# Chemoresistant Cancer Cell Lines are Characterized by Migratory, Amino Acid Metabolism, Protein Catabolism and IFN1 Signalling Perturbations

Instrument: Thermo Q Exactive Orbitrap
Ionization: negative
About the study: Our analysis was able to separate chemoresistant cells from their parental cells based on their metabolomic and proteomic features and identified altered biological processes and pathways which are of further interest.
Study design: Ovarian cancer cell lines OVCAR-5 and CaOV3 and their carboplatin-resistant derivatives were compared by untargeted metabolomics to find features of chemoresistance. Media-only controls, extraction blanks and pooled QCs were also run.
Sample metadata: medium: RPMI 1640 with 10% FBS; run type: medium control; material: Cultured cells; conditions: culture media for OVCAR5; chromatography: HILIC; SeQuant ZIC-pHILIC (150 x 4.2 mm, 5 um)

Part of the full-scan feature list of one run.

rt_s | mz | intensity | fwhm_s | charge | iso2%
646 | 300.9498 | 4.8e5 | 9 | - | -
646 | 298.9517 | 4.6e5 | 14 | - | -
646 | 214.0065 | 3.6e5 | 15 | - | -
646 | 171.0660 | 3.5e5 | 15 | - | -
646 | 112.9854 | 2.7e5 | 36 | - | -
646 | 170.0795 | 2.2e5 | 8 | - | -
646 | 323.9712 | 2.2e5 | 6 | - | -
647 | 178.0717 | 2.0e6 | 12 | - | -
647 | 316.9178 | 1.4e6 | 13 | - | -
647 | 677.4949 | 9.4e5 | 30 | 1 | -
647 | 210.0107 | 8.2e5 | 14 | - | -
647 | 325.8835 | 4.9e5 | 14 | - | -
647 | 131.0844 | 4.5e5 | 13 | - | -
647 | 324.1065 | 3.6e5 | 5 | - | -
647 | 237.1237 | 3.6e5 | 20 | - | -
647 | 163.0609 | 3.3e5 | 17 | - | -
647 | 433.1392 | 3.0e5 | 20 | - | -
648 | 137.1041 | 1.8e6 | 15 | - | -
648 | 210.0193 | 1.6e6 | 11 | - | -
648 | 116.0713 | 1.0e6 | 22 | - | -
648 | 325.1018 | 8.9e5 | 9 | - | -
648 | 231.9803 | 4.2e5 | 12 | - | -
648 | 251.7797 | 2.9e5 | 20 | - | -
648 | 341.1051 | 2.3e5 | 8 | - | -
648 | 184.0611 | 2.2e5 | 18 | - | -
648 | 250.0117 | 2.1e5 | 15 | - | -
649 | 740.4930 | 2.2e6 | 43 | 1 | -
649 | 739.4959 | 1.5e6 | 32 | - | -
649 | 327.8810 | 6.0e5 | 13 | - | -
649 | 203.8536 | 4.7e5 | 35 | - | -
649 | 138.8598 | 4.6e5 | 30 | - | -
649 | 405.8500 | 4.4e5 | 16 | - | -
649 | 321.6961 | 3.7e5 | 14 | - | -
649 | 323.6935 | 3.5e5 | 12 | - | -
649 | 130.1076 | 3.4e5 | 5 | - | -
649 | 238.1079 | 3.4e5 | 36 | - | -
649 | 339.0075 | 2.9e5 | 14 | - | -
649 | 255.0042 | 2.8e5 | 8 | - | -
649 | 169.0980 | 2.8e5 | 30 | - | -
649 | 224.8016 | 2.6e5 | 34 | - | -
649 | 210.8630 | 1.9e5 | 15 | - | -
649 | 323.1035 | 2.1e6 | 10 | - | -
649 | 212.0173 | 7.9e5 | 13 | - | -
649 | 130.0738 | 4.1e5 | 7 | - | -
650 | 321.9733 | 5.4e5 | 14 | - | -
650 | 329.8790 | 3.5e5 | 12 | - | -
650 | 205.8056 | 2.6e5 | 19 | - | -
650 | 222.8036 | 2.4e5 | 14 | - | -
651 | 146.0455 | 1.5e6 | 22 | - | -
651 | 159.8864 | 1.1e6 | 24 | - | -
651 | 161.8841 | 8.2e5 | 20 | - | -
651 | 205.8518 | 5.7e5 | 49 | - | -
651 | 324.7572 | 2.0e5 | 18 | - | -
652 | 144.0299 | 2.2e6 | 20 | - | -
652 | 103.0146 | 1.8e6 | 12 | - | -
652 | 126.0194 | 8.8e5 | 19 | - | -
653 | 118.8967 | 1.8e6 | 23 | - | -
653 | 236.7583 | 1.5e6 | 20 | - | -
653 | 175.0608 | 5.4e5 | 49 | - | -
653 | 189.8370 | 4.2e5 | 25 | - | -
653 | 203.8186 | 2.8e5 | 14 | - | -
653 | 324.0253 | 2.7e5 | 9 | - | -
653 | 243.9436 | 2.4e5 | 14 | - | -
653 | 290.0123 | 2.1e5 | 15 | - | -
653 | 343.0577 | 1.9e5 | 12 | - | -
654 | 228.9077 | 1.0e6 | 12 | - | -
654 | 212.7998 | 1.0e6 | 21 | - | -
654 | 216.7950 | 8.4e5 | 13 | - | -
654 | 226.1639 | 7.1e5 | 35 | - | -
654 | 139.8967 | 6.8e5 | 11 | - | -
654 | 144.9752 | 5.5e5 | 26 | - | -
654 | 259.1294 | 4.9e5 | 18 | - | -
654 | 241.9282 | 4.8e5 | 10 | - | -
654 | 233.8265 | 4.0e5 | 20 | - | -
654 | 322.7591 | 3.8e5 | 16 | - | -
654 | 169.8730 | 3.6e5 | 25 | - | -
654 | 809.5129 | 2.7e5 | 14 | - | -
654 | 238.7560 | 2.6e5 | 26 | - | -
654 | 218.7928 | 2.4e5 | 13 | - | -
654 | 206.0464 | 2.2e5 | 11 | - | -
654 | 301.7321 | 2.1e5 | 12 | - | -
654 | 123.8968 | 1.9e5 | 9 | - | -
654 | 394.6594 | 1.9e5 | 9 | - | -
655 | 214.7975 | 1.4e6 | 16 | - | -
655 | 204.8379 | 8.5e5 | 72 | - | -
655 | 141.8943 | 3.9e5 | 11 | - | -
655 | 243.9258 | 2.6e5 | 20 | - | -
655 | 140.0714 | 2.5e5 | 17 | - | -
655 | 215.8611 | 2.0e5 | 8 | - | -
656 | 583.3450 | 9.3e5 | 13 | 1 | -
656 | 230.9054 | 7.8e5 | 11 | - | -
656 | 341.0595 | 5.3e5 | 11 | - | -
656 | 171.8712 | 3.7e5 | 23 | - | -
657 | 305.7277 | 3.5e5 | 24 | - | -
658 | 187.8390 | 4.1e5 | 22 | - | -
658 | 231.8289 | 3.0e5 | 18 | - | -
658 | 137.9536 | 2.1e5 | 21 | - | -
659 | 382.7008 | 3.2e5 | 15 | - | -
659 | 187.8574 | 2.3e5 | 22 | - | -
659 | 203.7981 | 2.0e5 | 12 | - | -
659 | 320.7613 | 1.9e5 | 15 | - | -
659 | 103.0398 | 1.9e5 | 26 | - | -
660 | 145.0280 | 1.1e6 | 10 | - | -
660 | 293.7697 | 7.7e5 | 65 | - | -
660 | 159.0658 | 6.1e5 | 14 | - | -
660 | 239.0589 | 4.2e5 | 18 | - | -
660 | 147.0295 | 2.3e5 | 26 | - | -
661 | 389.6907 | 9.0e5 | 30 | - | -
661 | 293.1137 | 2.3e5 | 12 | - | -
661 | 267.9683 | 2.3e5 | 15 | - | -
661 | 250.0360 | 2.1e5 | 17 | - | -
663 | 205.8645 | 4.1e5 | 15 | - | -
663 | 168.0496 | 3.1e5 | 43 | - | -
663 | 129.0192 | 2.3e5 | 12 | - | -
664 | 425.8056 | 2.4e5 | 14 | - | -
665 | 305.7626 | 6.6e5 | 35 | - | -
665 | 478.6232 | 5.0e5 | 20 | - | -
665 | 229.9737 | 5.0e5 | 12 | - | -
665 | 586.2060 | 4.6e5 | 15 | - | -
665 | 249.9366 | 4.0e5 | 10 | - | -
665 | 487.3042 | 3.4e5 | 9 | - | -
665 | 319.0759 | 2.9e5 | 8 | - | -
665 | 311.1338 | 2.6e5 | 5 | - | -
665 | 392.6977 | 2.0e5 | 7 | - | -
665 | 473.6301 | 1.9e5 | 8 | - | -
665 | 475.6287 | 1.9e5 | 14 | - | -
665 | 427.8021 | 1.9e5 | 10 | - | -
666 | 245.9414 | 1.9e6 | 14 | - | -
666 | 247.9392 | 1.5e6 | 13 | - | -
666 | 359.0158 | 1.4e6 | 11 | 1 | 42
666 | 587.2003 | 1.3e6 | 22 | 1 | -
666 | 563.5600 | 5.5e5 | 14 | - | -
666 | 823.5528 | 2.9e5 | 9 | - | -
666 | 826.5466 | 2.7e5 | 9 | - | -
666 | 336.8723 | 2.5e5 | 14 | - | -
667 | 154.0571 | 6.2e5 | 12 | - | -
667 | 561.5621 | 4.0e5 | 13 | - | -
667 | 600.3786 | 4.0e5 | 13 | - | -
667 | 314.1267 | 4.0e5 | 13 | - | -
667 | 565.5575 | 3.9e5 | 14 | - | -
667 | 811.3701 | 2.4e5 | 10 | - | -
667 | 590.2017 | 1.9e5 | 11 | - | -
668 | 492.5934 | 6.0e5 | 19 | - | -
668 | 146.0460 | 5.7e5 | 5 | - | -
668 | 490.5953 | 5.2e5 | 18 | - | -
668 | 242.9615 | 4.2e5 | 6 | - | -
668 | 494.5912 | 4.1e5 | 18 | - | -
668 | 307.7610 | 3.3e5 | 5 | - | -
668 | 219.8634 | 2.1e5 | 9 | - | -
668 | 130.0920 | 2.1e5 | 6 | - | -
668 | 280.7949 | 2.0e5 | 5 | - | -
669 | 401.6627 | 2.1e6 | 27 | - | -
669 | 403.6607 | 2.0e6 | 27 | - | -
669 | 476.6253 | 1.6e6 | 22 | - | -
669 | 405.6587 | 1.2e6 | 20 | - | -
669 | 470.6313 | 1.1e6 | 19 | - | -
669 | 334.8744 | 2.7e5 | 11 | - | -
669 | 338.7138 | 2.4e5 | 23 | - | -
669 | 128.0299 | 2.1e5 | 6 | - | -
669 | 585.2032 | 1.2e6 | 21 | - | -
669 | 399.6648 | 9.5e5 | 23 | - | -
669 | 227.9761 | 9.3e5 | 14 | - | -
669 | 589.1984 | 5.0e5 | 22 | - | -
669 | 288.9362 | 4.8e5 | 12 | - | -
669 | 218.8278 | 3.5e5 | 41 | - | -
669 | 145.0976 | 3.2e5 | 8 | - | -
669 | 148.0565 | 2.3e5 | 13 | - | -
670 | 356.0224 | 4.5e5 | 12 | - | -
670 | 813.3690 | 2.6e5 | 10 | - | -
670 | 227.9664 | 2.5e5 | 11 | - | -
671 | 212.8614 | 2.6e5 | 22 | - | -
671 | 121.9306 | 2.0e5 | 9 | - | -
672 | 597.3858 | 1.6e6 | 15 | 1 | -
672 | 286.9383 | 6.0e5 | 13 | - | -
672 | 301.7935 | 2.8e5 | 10 | - | -
672 | 145.0164 | 2.8e5 | 5 | - | -
673 | 145.0255 | 1.6e6 | 5 | - | -
673 | 203.8681 | 4.3e5 | 17 | - | -
673 | 130.9309 | 3.4e5 | 18 | - | -
673 | 313.7327 | 2.6e5 | 27 | - | -
673 | 123.8970 | 1.9e5 | 15 | - | -
674 | 301.7667 | 6.8e5 | 31 | - | -
674 | 318.7236 | 6.2e5 | 65 | - | -
675 | 407.6563 | 3.7e5 | 26 | - | -
675 | 210.8629 | 3.1e5 | 13 | - | -
677 | 144.1720 | 4.8e5 | 7 | - | -
677 | 145.9371 | 4.7e5 | 18 | - | -
677 | 303.7299 | 4.4e5 | 17 | - | -
678 | 515.3266 | 2.3e6 | 48 | 1 | -
679 | 286.0532 | 4.3e5 | 10 | - | -
679 | 116.0501 | 3.1e5 | 12 | - | -
679 | 414.1697 | 3.0e5 | 9 | - | -
679 | 291.1081 | 2.6e5 | 9 | - | -
679 | 243.9518 | 5.0e5 | 12 | - | -
680 | 225.0639 | 5.6e5 | 18 | - | -
680 | 238.7560 | 4.6e5 | 13 | - | -
681 | 199.1336 | 3.6e5 | 46 | - | -
681 | 167.0573 | 3.5e5 | 42 | - | -
682 | 216.1131 | 2.4e6 | 15 | - | -
682 | 573.1141 | 7.9e5 | 10 | - | -
682 | 355.0279 | 6.0e5 | 17 | - | -
682 | 323.6941 | 3.5e5 | 9 | - | -
682 | 515.7409 | 3.3e5 | 6 | - | -
683 | 214.7974 | 2.0e6 | 15 | - | -
683 | 187.0970 | 4.9e5 | 5 | - | -
685 | 313.0900 | 6.6e5 | 15 | - | -
686 | 141.9203 | 2.3e6 | 22 | - | -
686 | 283.0780 | 4.6e5 | 14 | - | -
687 | 323.7821 | 8.2e5 | 15 | - | -
688 | 248.8191 | 2.4e6 | 18 | - | -
688 | 339.7496 | 1.5e6 | 16 | - | -
688 | 143.9188 | 1.1e6 | 19 | - | -
688 | 337.7517 | 8.8e5 | 14 | - | -
688 | 509.7460 | 6.6e5 | 11 | - | -
688 | 241.8166 | 5.3e5 | 9 | - | -
689 | 382.7023 | 5.3e5 | 11 | - | -
689 | 252.8145 | 1.5e6 | 20 | - | -
689 | 369.8638 | 1.4e6 | 8 | - | -
689 | 240.8088 | 9.0e5 | 10 | - | -
689 | 273.0756 | 8.5e5 | 17 | - | -
689 | 386.6969 | 6.4e5 | 9 | - | -
689 | 211.7918 | 5.9e5 | 8 | - | -
689 | 371.8617 | 5.6e5 | 5 | - | -
690 | 384.6995 | 1.0e6 | 10 | - | -
690 | 355.6838 | 5.3e5 | 8 | - | -
691 | 232.8509 | 2.4e6 | 18 | - | -
691 | 359.6786 | 1.3e6 | 18 | - | -
691 | 367.8659 | 1.1e6 | 17 | - | -
692 | 321.7835 | 2.1e6 | 15 | - | -
692 | 263.7778 | 1.8e6 | 23 | - | -
692 | 334.8828 | 1.4e6 | 20 | - | -
692 | 123.9886 | 1.4e6 | 18 | - | -
692 | 319.7855 | 1.3e6 | 16 | - | -
692 | 290.7971 | 7.9e5 | 11 | - | -
692 | 150.9202 | 7.8e5 | 15 | - | -
692 | 146.0742 | 5.9e5 | 13 | - | -
692 | 96.9695 | 5.0e5 | 27 | - | -
693 | 243.8986 | 1.4e6 | 7 | - | -
695 | 163.8821 | 2.0e6 | 26 | - | -
695 | 332.9548 | 1.3e6 | 12 | - | -
695 | 357.6809 | 1.1e6 | 18 | - | -
695 | 334.9519 | 8.0e5 | 10 | - | -
696 | 250.8911 | 1.8e6 | 8 | - | -
696 | 145.0212 | 1.6e6 | 10 | - | -
696 | 124.9909 | 7.7e5 | 13 | - | -
696 | 532.4519 | 5.1e5 | 8 | - | -
697 | 222.8739 | 1.8e6 | 5 | - | -
697 | 242.0780 | 1.3e6 | 13 | - | -
697 | 224.8706 | 1.3e6 | 9 | - | -
697 | 511.7441 | 1.2e6 | 31 | - | -
697 | 275.9433 | 1.0e6 | 14 | - | -
697 | 213.7895 | 7.5e5 | 16 | - | -
697 | 226.8687 | 7.3e5 | 6 | - | -
697 | 292.7498 | 6.6e5 | 7 | - | -
698 | 208.0458 | 1.9e6 | 15 | - | -
698 | 102.0639 | 1.7e6 | 28 | - | -
698 | 426.8081 | 1.1e6 | 26 | - | -
698 | 341.7477 | 8.6e5 | 14 | - | -
698 | 337.8745 | 8.4e5 | 28 | - | -
698 | 386.8354 | 7.4e5 | 12 | - | -
699 | 92.0673 | 5.3e5 | 22 | - | -
699 | 513.7418 | 1.1e6 | 32 | - | -
699 | 336.8808 | 4.8e5 | 8 | - | -
700 | 145.0945 | 2.4e6 | 21 | - | -
700 | 230.0277 | 1.7e6 | 26 | - | -
700 | 509.7453 | 9.1e5 | 10 | - | -
701 | 145.0984 | 2.1e6 | 12 | - | -
701 | 203.8238 | 7.9e5 | 14 | - | -
703 | 295.9046 | 1.8e6 | 27 | - | -
703 | 356.1377 | 1.1e6 | 14 | - | -
703 | 423.8155 | 7.4e5 | 15 | - | -
703 | 233.9828 | 6.9e5 | 24 | - | -
704 | 167.0321 | 1.8e6 | 34 | - | -
705 | 116.9345 | 8.4e5 | 7 | - | -
705 | 741.4971 | 8.0e5 | 11 | - | -
706 | 297.9029 | 1.7e6 | 21 | - | -
706 | 148.0580 | 1.5e6 | 26 | - | -
707 | 145.9380 | 2.1e6 | 10 | - | -
707 | 144.1703 | 2.1e6 | 15 | - | -
707 | 145.0791 | 1.8e6 | 24 | - | -
707 | 207.0506 | 1.1e6 | 20 | - | -
707 | 296.7455 | 7.2e5 | 4 | - | -
707 | 292.7498 | 7.2e5 | 5 | - | -
707 | 229.0325 | 6.6e5 | 13 | - | -
708 | 291.1081 | 1.8e6 | 21 | - | -
708 | 346.8399 | 7.9e5 | 14 | - | -
708 | 313.0901 | 2.0e6 | 15 | - | -
708 | 243.0618 | 1.7e6 | 14 | - | -
708 | 204.8374 | 8.2e5 | 18 | - | -
709 | 305.7630 | 6.6e5 | 10 | - | -
709 | 389.1192 | 5.0e5 | 8 | - | -
710 | 532.4517 | 1.0e6 | 13 | - | -
710 | 145.0221 | 6.8e5 | 13 | - | -
711 | 344.8424 | 2.3e6 | 14 | - | -
711 | 509.7456 | 5.4e5 | 5 | - | -
711 | 123.9062 | 4.7e5 | 10 | - | -
712 | 246.9437 | 2.4e6 | 15 | - | -
712 | 208.9699 | 1.9e6 | 15 | - | -
712 | 597.3859 | 1.6e6 | 12 | - | -
712 | 530.4536 | 1.4e6 | 13 | - | -
712 | 528.4562 | 9.6e5 | 18 | - | -
712 | 229.7906 | 5.9e5 | 9 | - | -
712 | 96.9695 | 5.3e5 | 55 | - | -
714 | 534.4486 | 5.6e5 | 6 | - | -
714 | 167.0573 | 4.3e5 | 33 | - | -
715 | 96.9354 | 1.8e6 | 58 | - | -
715 | 300.7581 | 7.4e5 | 146 | - | -
715 | 296.7802 | 3.7e5 | 10 | - | -
716 | 218.7926 | 1.0e6 | 16 | - | -
716 | 399.6651 | 6.9e5 | 45 | - | -
716 | 183.1387 | 6.2e5 | 19 | - | -
716 | 314.6942 | 3.3e5 | 9 | - | -
717 | 159.0657 | 2.3e5 | 14 | - | -
718 | 205.8650 | 3.2e5 | 15 | - | -
718 | 303.7302 | 4.5e5 | 33 | - | -
718 | 312.6963 | 3.3e5 | 8 | - | -
719 | 516.3294 | 3.1e5 | 29 | - | -
719 | 132.8635 | 2.4e5 | 5 | - | -
721 | 175.0608 | 3.7e5 | 15 | - | -
722 | 180.0334 | 9.7e5 | 25 | - | -
722 | 149.0452 | 4.1e5 | 13 | - | -
722 | 199.9911 | 2.5e5 | 19 | - | -
723 | 145.0714 | 6.3e5 | 7 | - | -
723 | 277.9324 | 3.8e5 | 11 | - | -
723 | 136.9278 | 1.9e5 | 21 | - | -
724 | 740.4940 | 1.7e6 | 30 | 1 | -
724 | 476.6254 | 7.9e5 | 23 | - | -
724 | 588.2040 | 4.0e5 | 34 | - | -
724 | 284.2672 | 2.4e5 | 8 | - | -
725 | 122.0853 | 1.3e6 | 15 | - | -
725 | 283.8007 | 9.3e5 | 4 | - | -
725 | 210.9906 | 5.8e5 | 9 | - | -
725 | 470.6314 | 4.4e5 | 34 | - | -
725 | 212.9890 | 3.6e5 | 9 | - | -
725 | 306.8981 | 3.5e5 | 14 | - | -
725 | 116.0846 | 2.3e5 | 9 | - | -
725 | 139.0067 | 2.2e5 | 13 | - | -
725 | 123.8969 | 2.2e5 | 31 | - | -
725 | 157.0503 | 2.0e5 | 24 | - | -
726 | 302.9023 | 7.0e5 | 12 | - | -
726 | 293.1754 | 5.9e5 | 38 | - | -
726 | 205.8518 | 5.0e5 | 31 | - | -
726 | 203.8537 | 3.9e5 | 29 | - | -
726 | 197.9923 | 3.8e5 | 16 | - | -
726 | 315.8635 | 3.4e5 | 19 | - | -
726 | 171.0659 | 3.4e5 | 30 | - | -
726 | 203.8685 | 3.0e5 | 8 | - | -
726 | 255.1324 | 2.6e5 | 9 | - | -
727 | 215.9674 | 1.5e6 | 16 | - | -
727 | 295.0723 | 8.5e5 | 15 | - | -
727 | 195.9954 | 7.3e5 | 16 | - | -
727 | 313.8660 | 6.7e5 | 15 | - | -
727 | 196.0037 | 6.5e5 | 14 | - | -
727 | 172.9575 | 2.7e5 | 10 | - | -
727 | 233.0776 | 2.3e5 | 12 | - | -
727 | 395.8304 | 2.3e5 | 13 | - | -
728 | 371.2179 | 1.8e6 | 35 | 1 | -
728 | 739.4964 | 1.3e6 | 38 | - | -
728 | 677.4954 | 7.9e5 | 38 | - | -
728 | 297.0704 | 4.5e5 | 10 | - | -
728 | 224.8014 | 3.5e5 | 25 | - | -
728 | 217.9650 | 3.1e5 | 15 | - | -
728 | 143.0345 | 2.0e5 | 13 | - | -
728 | 213.9697 | 2.3e6 | 15 | - | -
728 | 304.9000 | 8.1e5 | 14 | - | -
728 | 293.7696 | 6.1e5 | 42 | - | -
728 | 297.7656 | 5.8e5 | 46 | - | -
728 | 589.1987 | 5.3e5 | 35 | 1 | -
728 | 393.8327 | 5.1e5 | 8 | - | -
728 | 321.6960 | 5.0e5 | 28 | - | -
728 | 311.8682 | 4.4e5 | 14 | - | -
728 | 205.8116 | 4.3e5 | 21 | - | -
728 | 198.0017 | 3.7e5 | 14 | - | -
728 | 208.8331 | 3.6e5 | 5 | - | -
728 | 203.8140 | 3.4e5 | 13 | - | -
728 | 325.6912 | 3.2e5 | 25 | - | -
728 | 205.8162 | 3.2e5 | 17 | - | -
728 | 203.8187 | 2.6e5 | 10 | - | -
728 | 391.8349 | 2.5e5 | 12 | - | -
728 | 169.0980 | 2.2e5 | 23 | - | -
728 | 294.7305 | 2.1e5 | 7 | - | -
729 | 132.8635 | 2.5e5 | 7 | - | -
730 | 585.2030 | 1.1e6 | 42 | - | -
730 | 178.8147 | 2.6e5 | 23 | - | -
730 | 237.1238 | 2.4e5 | 25 | - | -
731 | 105.0191 | 1.0e6 | 11 | - | -
732 | 100.9853 | 7.7e5 | 24 | - | -
732 | 226.1640 | 7.4e5 | 32 | - | -
732 | 145.0310 | 3.2e5 | 12 | - | -
732 | 116.0584 | 2.3e5 | 11 | - | -
733 | 392.6626 | 2.7e5 | 17 | - | -
733 | 534.4495 | 2.6e5 | 8 | - | -
733 | 206.0465 | 2.5e5 | 27 | - | -
733 | 103.9987 | 2.3e5 | 26 | - | -
733 | 382.7018 | 2.0e5 | 10 | - | -
733 | 166.9571 | 1.9e5 | 15 | - | -
734 | 587.2006 | 1.3e6 | 38 | - | -
734 | 323.6939 | 4.2e5 | 33 | - | -
734 | 205.8582 | 2.7e5 | 6 | - | -
735 | 532.4516 | 3.0e5 | 7 | - | -
